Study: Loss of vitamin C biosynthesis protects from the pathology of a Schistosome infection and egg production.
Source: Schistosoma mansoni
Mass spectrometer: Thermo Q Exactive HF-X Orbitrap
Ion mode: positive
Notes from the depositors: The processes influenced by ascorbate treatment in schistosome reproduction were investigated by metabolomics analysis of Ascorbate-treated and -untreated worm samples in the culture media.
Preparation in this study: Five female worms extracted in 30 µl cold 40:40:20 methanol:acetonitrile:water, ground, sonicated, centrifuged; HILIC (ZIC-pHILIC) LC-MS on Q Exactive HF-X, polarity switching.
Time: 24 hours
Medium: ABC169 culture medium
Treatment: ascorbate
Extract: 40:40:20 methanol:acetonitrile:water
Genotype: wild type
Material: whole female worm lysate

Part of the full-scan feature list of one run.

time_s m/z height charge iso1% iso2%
480 951.155 2.4e5 - - -
480 393.160 1.7e5 - - -
480 89.071 1.5e5 - - -
480 249.163 1.5e5 - - -
480 100.076 1.2e5 - - -
480 228.097 9.0e4 - - -
480 107.047 8.0e4 - - -
481 239.106 1.0e6 - - -
481 116.094 1.3e5 - - -
482 95.060 2.5e6 - - -
482 159.076 1.3e6 1 6 -
482 116.047 1.2e5 - - -
482 90.057 7.7e4 - - -
483 86.096 2.0e6 - - -
483 88.076 1.9e6 - - -
483 206.055 1.5e6 - - -
483 184.067 8.1e5 1 23 -
483 184.121 7.2e5 - - -
483 222.029 6.7e5 - - -
483 184.080 6.6e5 - - -
483 184.083 4.5e5 - - -
483 184.064 4.1e5 - - -
483 184.089 3.1e5 - - -
483 184.058 3.0e5 - - -
483 184.092 2.4e5 - - -
483 118.089 2.2e5 - - -
483 184.063 2.1e5 - - -
483 115.086 1.1e5 - - -
483 213.123 9.6e4 - - -
484 367.138 1.4e6 1 14 -
484 125.000 1.3e6 - - -
484 98.984 6.3e5 - - -
484 263.049 3.1e5 - - -
484 591.101 1.6e5 - - -
484 372.100 1.2e5 - - -
484 178.122 9.3e4 - - -
484 111.091 7.3e4 - - -
485 314.074 8.3e5 1 18 -
485 531.135 6.7e5 - - -
485 395.159 3.9e5 - - -
485 201.086 3.8e5 - - -
485 113.071 2.9e5 - - -
485 202.070 2.6e5 - - -
485 553.116 2.4e5 - - -
485 340.027 2.3e5 - - -
485 185.070 2.2e5 - - -
485 259.091 2.1e5 - - -
485 163.061 1.6e5 - - -
485 695.131 1.5e5 - - -
485 392.032 1.3e5 - - -
485 325.105 1.2e5 - - -
487 246.155 2.4e6 1 13 -
487 370.051 1.3e6 1 10 -
487 298.100 1.1e6 - - -
487 426.046 7.6e5 1 14 -
487 559.157 7.1e5 - - -
487 386.025 4.7e5 - - -
487 309.127 3.7e5 - - -
487 97.076 2.0e5 - - -
487 387.197 1.9e5 - - -
487 70.066 1.8e5 - - -
487 951.266 1.7e5 - - -
487 166.026 1.7e5 - - -
487 87.016 1.6e5 - - -
487 783.570 1.4e5 - - -
487 257.053 1.3e5 - - -
487 637.133 1.3e5 - - -
487 74.024 1.1e5 - - -
487 195.122 1.1e5 - - -
487 241.079 1.1e5 - - -
489 179.048 9.9e5 - - -
489 272.171 7.8e5 - - -
489 278.124 5.6e5 - - -
489 100.021 5.2e5 - - -
489 290.079 2.1e5 - - -
489 194.084 1.6e5 - - -
489 359.191 1.4e5 - - -
489 279.092 1.3e5 - - -
489 213.094 1.0e5 - - -
489 87.044 1.0e5 - - -
489 186.034 9.5e4 - - -
489 109.101 6.7e4 - - -
490 360.149 6.8e5 1 18 -
490 233.058 5.6e5 - - -
490 425.043 4.2e5 - - -
490 162.021 3.3e5 - - -
490 291.063 3.2e5 - - -
490 347.084 3.1e5 - - -
490 91.054 3.0e5 - - -
490 77.021 2.6e5 - - -
490 142.032 2.0e5 - - -
490 473.235 1.7e5 - - -
490 295.102 1.6e5 - - -
490 76.021 1.5e5 - - -
490 77.022 1.4e5 - - -
490 175.071 1.2e5 - - -
490 808.583 1.0e5 - - -
490 157.097 7.4e4 - - -
491 365.104 2.8e6 1 10 -
491 248.160 1.4e6 - - -
491 244.165 8.9e5 1 19 -
491 352.054 6.6e5 - - -
491 114.091 6.1e5 - - -
491 472.250 4.9e5 - - -
491 329.193 4.7e5 - - -
491 331.110 4.2e5 - - -
491 285.119 4.0e5 - - -
491 950.931 3.8e5 - - -
491 810.131 3.3e5 - - -
491 99.055 3.0e5 - - -
491 446.119 2.5e5 - - -
491 504.178 2.4e5 - - -
491 615.173 2.2e5 - - -
491 110.060 2.1e5 - - -
491 182.081 1.9e5 - - -
491 344.084 1.8e5 - - -
491 513.137 1.8e5 - - -
491 206.991 1.8e5 - - -
491 468.256 1.8e5 - - -
491 228.098 1.8e5 - - -
491 88.021 1.8e5 - - -
491 541.160 1.7e5 - - -
491 659.137 1.7e5 - - -
491 385.152 1.4e5 - - -
491 228.195 1.3e5 - - -
491 168.068 1.1e5 - - -
491 358.122 9.4e4 - - -
491 277.169 9.0e4 - - -
491 77.820 8.4e4 - - -
491 77.843 6.4e4 - - -
492 306.129 7.6e5 - - -
492 308.099 6.3e5 - - -
492 85.028 5.8e5 - - -
492 309.087 2.6e5 - - -
492 412.112 2.5e5 - - -
492 423.164 2.2e5 - - -
492 245.058 2.0e5 - - -
492 420.161 1.9e5 - - -
492 101.071 1.2e5 - - -
492 482.196 1.1e5 - - -
492 332.192 9.8e4 - - -
492 77.877 8.6e4 - - -
492 145.097 7.4e4 - - -
493 381.078 1.3e6 1 14 -
493 171.076 7.8e5 - - -
493 368.028 4.6e5 - - -
493 374.036 3.1e5 - - -
493 335.063 2.5e5 - - -
493 131.034 2.4e5 - - -
493 207.998 2.1e5 - - -
493 328.111 2.1e5 - - -
493 82.065 2.0e5 - - -
493 490.175 1.7e5 - - -
493 308.194 1.6e5 - - -
493 370.004 1.6e5 - - -
495 148.064 1.5e6 - - -
495 249.107 5.7e5 - - -
495 148.065 5.2e5 - - -
495 331.095 3.8e5 - - -
495 192.024 3.6e5 - - -
495 301.186 3.6e5 - - -
495 148.072 2.0e5 - - -
495 286.150 1.2e5 - - -
496 782.568 2.4e5 - - -
496 369.121 8.7e4 - - -
496 116.094 8.5e4 - - -
497 303.177 1.2e6 1 11 -
497 707.825 1.8e5 2 69 -
497 258.144 1.4e5 - - -
497 347.166 1.4e5 - - -
497 252.144 1.4e5 - - -
497 310.112 1.2e5 - - -
497 130.159 9.4e4 - - -
497 228.232 7.5e4 - - -
498 260.052 2.7e5 - - -
498 118.110 1.9e5 - - -
498 345.105 1.6e5 - - -
498 212.153 1.2e5 - - -
498 282.117 9.7e4 - - -
498 105.042 7.9e4 - - -
498 345.140 7.9e4 - - -
498 175.119 6.0e4 - - -
499 262.150 9.5e5 - - -
499 195.087 1.1e5 - - -
499 264.089 1.0e5 - - -
500 74.024 1.5e5 - - -
500 320.077 5.9e4 - - -
500 116.034 5.8e4 - - -
501 298.096 6.4e5 - - -
501 178.008 1.4e5 - - -
501 372.186 1.4e5 - - -
501 610.231 5.9e4 - - -
503 263.153 9.3e4 - - -
503 533.077 9.2e4 - - -
503 549.050 8.2e4 - - -
503 806.566 4.6e4 - - -
504 118.084 1.7e5 - - -
504 135.048 1.4e5 - - -
504 156.073 1.3e5 - - -
504 116.068 1.1e5 - - -
